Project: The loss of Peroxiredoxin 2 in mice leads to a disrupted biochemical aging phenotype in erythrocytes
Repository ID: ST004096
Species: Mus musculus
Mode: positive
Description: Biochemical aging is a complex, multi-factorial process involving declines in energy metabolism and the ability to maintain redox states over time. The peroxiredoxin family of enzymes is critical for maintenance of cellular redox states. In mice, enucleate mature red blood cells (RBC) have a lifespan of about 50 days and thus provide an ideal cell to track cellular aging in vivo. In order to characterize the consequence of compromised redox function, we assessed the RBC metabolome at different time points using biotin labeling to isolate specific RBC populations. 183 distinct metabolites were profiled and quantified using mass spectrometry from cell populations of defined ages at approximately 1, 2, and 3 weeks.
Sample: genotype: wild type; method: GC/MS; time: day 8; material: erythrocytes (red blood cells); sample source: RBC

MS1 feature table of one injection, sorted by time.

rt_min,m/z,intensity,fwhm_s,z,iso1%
3.30,145.3,1.2e5,1,-,-
3.30,134.7,6.1e4,2,-,-
3.30,208.1,2.3e5,6,-,-
3.30,133.1,2.0e5,2,-,-
3.30,88.2,1.7e5,2,-,-
3.30,205.2,1.1e5,2,-,-
3.30,104.1,8.1e4,1,-,-
3.31,206.2,1.0e5,4,-,-
3.31,116.0,9.9e4,5,-,-
3.31,196.1,1.6e5,2,-,-
3.31,99.4,1.3e5,1,-,-
3.31,280.8,1.1e5,1,-,-
3.31,202.6,8.5e4,2,-,-
3.32,114.6,8.9e4,1,-,-
3.32,142.3,6.5e4,2,-,-
3.32,209.1,1.1e5,2,-,-
3.34,221.2,7.0e4,2,-,-
3.35,99.1,1.1e5,2,-,-
3.35,79.0,7.5e4,1,-,-
3.36,205.6,8.9e4,1,-,-
3.36,187.2,1.0e5,3,-,-
3.36,78.7,7.2e4,1,-,-
3.37,282.1,7.9e4,5,-,-
3.37,202.7,2.9e5,1,-,-
3.37,189.2,2.5e5,1,-,-
3.37,52.1,2.2e5,1,-,-
3.37,190.3,1.6e5,1,-,-
3.37,51.1,1.5e5,1,-,-
3.37,65.1,1.3e5,1,-,-
3.37,205.2,1.2e5,1,-,-
3.37,133.1,2.0e5,1,-,-
3.37,204.3,1.5e5,1,-,-
3.37,113.0,1.5e5,2,-,-
3.37,132.1,1.3e5,2,-,-
3.38,103.0,9.2e4,2,-,-
3.38,200.2,8.8e4,1,1,25
3.38,96.1,8.1e4,3,-,-
3.38,63.2,9.8e4,1,-,-
3.39,85.0,1.9e5,3,-,-
3.39,84.1,1.4e5,4,-,-
3.39,208.4,1.2e5,2,-,-
3.40,65.7,7.2e4,3,-,-
3.41,64.9,1.7e5,1,-,-
3.41,99.1,1.5e5,2,-,-
3.41,156.7,1.1e5,1,-,-
3.41,89.1,1.0e5,1,-,-
3.41,128.4,9.0e4,2,-,-
3.41,141.3,8.6e4,2,-,-
3.41,237.2,7.7e4,1,-,-
3.41,62.0,6.3e4,1,-,-
3.41,53.1,2.0e5,1,-,-
3.41,104.0,1.9e5,1,-,-
3.41,88.1,1.0e5,1,-,-
3.41,98.1,9.8e4,1,-,-
3.41,140.9,9.5e4,2,-,-
3.41,194.2,9.4e4,2,1,20
3.41,156.2,7.7e4,2,-,-
3.42,114.1,2.0e5,1,-,-
3.42,241.1,9.1e4,1,-,-
3.42,151.1,7.2e4,1,-,-
3.42,174.2,6.3e4,1,-,-
3.42,127.6,6.3e4,3,-,-
3.42,119.8,1.4e5,1,-,-
3.43,267.1,1.7e5,1,-,-
3.44,145.7,9.6e4,2,-,-
3.44,102.1,2.4e5,1,-,-
3.44,114.0,6.1e4,2,-,-
3.45,128.1,1.1e5,1,-,-
3.45,96.1,6.5e4,2,-,-
3.46,206.3,8.6e4,5,-,-
3.47,241.2,6.5e4,1,-,-
3.47,281.9,6.3e4,3,-,-
3.48,221.2,7.8e4,2,-,-
3.49,50.5,8.3e4,2,-,-
3.49,81.2,7.6e4,1,-,-
3.49,280.5,7.4e4,5,-,-
3.50,171.3,2.2e5,1,-,-
3.50,98.0,1.9e5,1,-,-
3.50,158.2,1.9e5,2,-,-
3.50,103.1,1.7e5,1,-,-
3.50,170.6,1.2e5,1,-,-
3.50,96.9,1.0e5,2,-,-
3.50,68.4,8.7e4,1,-,-
3.50,80.4,6.4e4,1,-,-
3.50,115.1,2.8e5,1,-,-
3.50,79.2,1.7e5,2,-,-
3.50,118.1,1.5e5,1,-,-
3.50,128.0,6.7e4,2,-,-
3.50,187.4,6.5e4,1,-,-
3.50,237.2,1.7e5,2,1,14
3.50,157.9,9.6e4,2,-,-
3.50,95.5,7.9e4,2,-,-
3.50,158.7,6.1e4,2,-,-
3.51,96.0,9.9e4,2,-,-
3.51,111.1,8.2e4,1,-,-
3.51,205.6,7.0e4,2,-,-
3.51,68.1,2.3e5,1,-,-
3.51,84.1,1.8e5,3,-,-
3.51,52.2,8.8e4,5,-,-
3.51,265.3,6.1e4,1,-,-
